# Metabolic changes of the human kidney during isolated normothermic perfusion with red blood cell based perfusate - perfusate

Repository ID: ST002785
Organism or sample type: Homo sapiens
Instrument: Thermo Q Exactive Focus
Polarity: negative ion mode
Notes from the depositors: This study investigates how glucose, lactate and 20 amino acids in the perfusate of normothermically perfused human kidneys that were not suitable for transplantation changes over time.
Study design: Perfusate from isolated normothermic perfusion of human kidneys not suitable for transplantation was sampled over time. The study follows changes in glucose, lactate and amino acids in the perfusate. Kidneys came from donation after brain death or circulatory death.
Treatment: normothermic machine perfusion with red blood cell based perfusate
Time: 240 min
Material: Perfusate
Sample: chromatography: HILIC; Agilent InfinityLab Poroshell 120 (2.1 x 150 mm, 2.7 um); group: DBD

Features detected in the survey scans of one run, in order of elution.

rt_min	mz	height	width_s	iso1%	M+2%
12.27	410.845	4.1e4	11	-	-
12.27	145.077	3.9e4	3	-	-
12.27	309.899	3.5e4	9	-	-
12.27	258.944	3.4e4	4	-	-
12.27	312.887	2.2e5	11	-	-
12.27	254.967	2.0e5	12	-	-
12.27	384.055	1.7e5	13	20	-
12.27	214.916	1.7e5	15	-	-
12.27	344.319	9.7e4	10	-	-
12.27	149.072	8.0e4	5	-	-
12.27	481.987	5.4e4	6	-	-
12.27	604.794	4.6e4	12	-	-
12.27	466.786	4.3e4	7	-	-
12.28	342.316	9.6e4	2	-	-
12.28	446.073	6.2e4	7	-	-
12.28	621.929	5.5e4	4	-	-
12.28	264.961	4.2e4	13	-	-
12.28	175.023	9.6e4	3	-	-
12.28	79.957	4.4e4	2	-	-
12.28	125.900	3.5e4	4	-	-
12.29	167.057	9.6e4	31	-	-
12.29	139.994	6.2e4	12	-	-
12.29	236.971	3.3e4	6	-	-
12.29	139.975	1.3e5	12	-	-
12.29	168.050	8.1e4	10	-	-
12.29	111.000	6.7e4	15	-	-
12.29	76.979	6.7e4	8	-	-
12.29	160.968	4.4e4	6	-	-
12.29	169.086	3.5e4	6	-	-
12.29	271.999	3.1e4	3	-	-
12.30	467.047	7.0e4	11	-	-
12.30	114.980	2.4e5	14	-	-
12.30	158.995	1.8e5	15	-	-
12.30	160.949	1.2e5	12	-	-
12.30	312.868	8.0e4	11	-	-
12.30	346.856	7.8e4	9	-	-
12.30	156.895	7.5e4	8	-	-
12.30	174.012	6.3e4	20	-	-
12.30	258.918	6.0e4	4	-	-
12.30	186.077	5.9e4	6	-	-
12.30	253.217	4.7e4	4	-	-
12.30	154.966	3.4e4	3	-	-
12.30	444.796	3.2e4	3	-	-
12.31	228.004	4.1e4	7	-	-
12.31	797.889	3.8e4	11	-	-
12.31	245.015	3.1e4	5	-	-
12.31	465.040	3.1e4	3	-	-
12.32	187.107	6.7e4	4	-	-
12.32	134.865	4.9e4	7	-	-
12.32	79.957	3.6e4	1	-	-
12.32	114.056	2.9e4	10	-	-
12.32	142.975	2.8e5	16	-	-
12.32	212.957	8.6e4	12	-	-
12.32	119.070	4.6e4	4	-	-
12.32	762.781	4.3e4	5	-	-
12.32	125.900	3.9e4	4	-	-
12.32	662.731	3.1e4	4	-	-
12.32	90.019	3.0e4	3	-	-
12.33	101.024	9.6e4	3	-	-
12.33	116.959	8.5e4	10	-	-
12.33	287.397	7.6e4	7	-	-
12.33	236.918	5.3e4	5	-	-
12.33	123.902	1.1e5	25	-	-
12.33	85.999	4.0e4	12	-	-
12.33	160.968	3.5e4	3	-	-
12.34	278.929	1.1e5	1	-	-
12.34	157.087	6.1e4	4	-	-
12.34	394.872	4.2e4	5	-	-
12.34	334.850	3.4e4	3	-	-
12.34	174.899	9.9e4	7	-	-
12.34	195.033	5.8e4	3	-	-
12.34	624.776	5.5e4	5	-	-
12.34	220.887	4.8e4	3	-	-
12.34	122.033	4.1e4	18	-	-
12.34	79.957	3.4e4	4	-	-
12.34	311.168	2.9e4	5	-	-
12.35	586.822	2.2e5	6	-	-
12.35	295.919	1.1e5	7	-	-
12.35	330.882	1.1e5	6	-	-
12.35	207.014	6.0e4	6	-	-
12.35	196.895	5.1e4	14	-	-
12.35	646.758	4.2e4	5	-	-
12.35	521.980	3.0e4	3	-	-
12.35	440.828	2.9e4	2	-	-
12.35	448.814	2.3e5	5	-	-
12.35	205.035	1.6e5	3	-	-
12.35	392.892	1.2e5	7	-	-
12.35	252.905	1.0e5	6	-	-
12.35	111.009	9.6e4	7	-	-
12.35	194.029	9.1e4	5	-	-
12.35	168.980	6.5e4	24	-	-
12.35	140.986	5.8e4	7	-	-
12.35	746.808	3.9e4	3	-	-
12.35	270.061	3.7e4	2	-	-
12.35	91.050	3.5e4	3	-	-
12.35	96.986	3.2e4	10	-	-
12.35	159.893	3.1e4	4	-	-
12.35	399.837	3.1e4	6	-	-
12.36	296.913	2.2e5	7	-	-
12.36	177.040	1.5e5	4	-	-
12.36	332.871	1.4e5	6	-	-
12.36	180.952	7.7e4	7	-	-
12.36	209.030	7.4e4	4	-	-
12.36	343.820	6.9e4	14	-	-
12.36	530.816	6.8e4	5	-	-
12.36	214.939	5.0e4	3	-	-
12.36	768.790	4.1e4	2	-	-
12.36	668.740	3.8e4	3	-	-
12.36	296.894	1.3e5	6	-	-
12.36	608.803	1.1e5	5	-	-
12.36	240.973	1.1e5	9	-	-
12.36	149.009	9.3e4	4	-	-
12.36	190.035	8.4e4	2	-	-
12.36	143.071	6.7e4	6	-	-
12.36	232.915	5.7e4	10	-	-
12.36	272.063	5.3e4	18	-	-
12.36	582.001	4.8e4	8	-	-
12.36	93.981	3.1e4	7	-	-
12.37	315.041	1.5e5	2	-	-
12.37	157.050	1.1e5	17	-	-
12.37	189.077	7.2e4	5	-	-
12.37	336.970	5.8e4	6	-	-
12.37	254.371	5.2e4	10	-	-
12.38	161.045	2.4e5	5	-	-
12.38	234.894	2.2e5	6	-	-
12.38	133.014	1.8e5	5	-	-
12.38	163.024	1.3e5	3	-	-
12.38	247.990	6.8e4	2	-	-
12.38	474.895	5.8e4	6	-	-
12.38	158.046	5.5e4	13	-	-
12.38	205.071	4.6e4	3	-	-
12.38	605.955	3.8e4	6	-	-
12.38	195.051	2.9e5	5	-	-
12.38	162.041	1.7e5	2	-	-
12.38	186.077	8.2e4	7	-	-
12.38	274.960	4.9e4	5	-	-
12.38	434.839	4.2e4	5	-	-
12.38	528.828	3.9e4	5	-	-
12.39	630.785	1.1e5	6	-	-
12.39	132.868	1.0e5	11	-	-
12.39	229.119	9.8e4	5	-	-
12.39	117.019	8.6e4	30	-	-
12.39	76.979	8.3e4	7	-	-
12.39	454.822	8.2e4	5	-	-
12.39	659.986	6.0e4	8	-	-
12.39	274.887	1.9e5	6	-	-
12.39	378.898	1.4e5	5	-	-
12.39	318.876	1.3e5	6	-	-
12.39	652.767	1.2e5	5	-	-
12.39	182.093	9.6e4	26	-	-
12.39	204.913	9.6e4	5	-	-
12.39	280.900	8.1e4	6	-	-
12.39	205.159	6.6e4	22	-	-
12.39	414.874	6.6e4	5	-	-
12.39	400.879	6.3e4	6	-	-
12.39	157.087	5.7e4	4	-	-
12.39	244.906	5.3e4	4	-	-
12.39	248.057	5.2e4	9	-	-
12.39	83.033	3.8e4	5	-	-
12.40	128.035	1.6e5	53	-	-
12.40	165.040	1.2e5	8	-	-
12.40	466.058	1.0e5	5	-	-
12.40	140.980	7.5e4	4	-	-
12.40	681.968	6.6e4	6	-	-
12.40	422.862	5.3e4	4	-	-
12.40	135.030	5.0e4	3	-	-
12.40	377.921	4.4e4	5	-	-
12.40	392.042	3.2e4	3	-	-
12.40	274.916	1.8e5	11	-	-
12.40	240.992	8.9e4	8	-	-
12.40	82.003	8.1e4	3	-	-
12.40	147.049	3.1e4	2	-	-
12.41	220.944	2.7e5	7	-	-
12.41	239.997	9.2e4	7	-	-
12.41	168.050	8.5e4	7	-	-
12.41	219.175	6.5e4	14	-	-
12.41	314.889	4.8e4	2	-	-
12.41	198.981	4.3e4	5	-	-
12.41	131.035	2.9e4	7	-	-
12.41	506.006	1.5e5	16	-	-
12.41	134.973	9.9e4	6	-	-
12.41	356.890	9.3e4	7	-	-
12.41	286.916	7.8e4	7	-	-
12.41	340.858	5.9e4	6	-	-
12.41	496.877	4.3e4	2	-	-
12.41	318.895	3.7e4	3	-	-
12.41	618.827	3.3e4	3	-	-
12.42	514.843	2.4e5	7	-	-
12.42	466.014	1.4e5	9	-	-
12.42	395.888	1.1e5	9	-	-
12.42	424.853	1.0e5	6	-	-
12.42	420.882	8.7e4	10	-	-
12.42	254.897	4.8e4	6	-	-
12.42	344.818	4.6e4	3	-	-
12.42	317.976	3.4e4	4	-	-
12.42	592.830	2.4e5	9	-	-
12.42	466.953	4.0e4	2	-	-
12.42	96.977	3.7e4	18	-	-
12.42	548.061	3.0e4	4	-	-
12.43	404.003	4.9e4	4	-	-
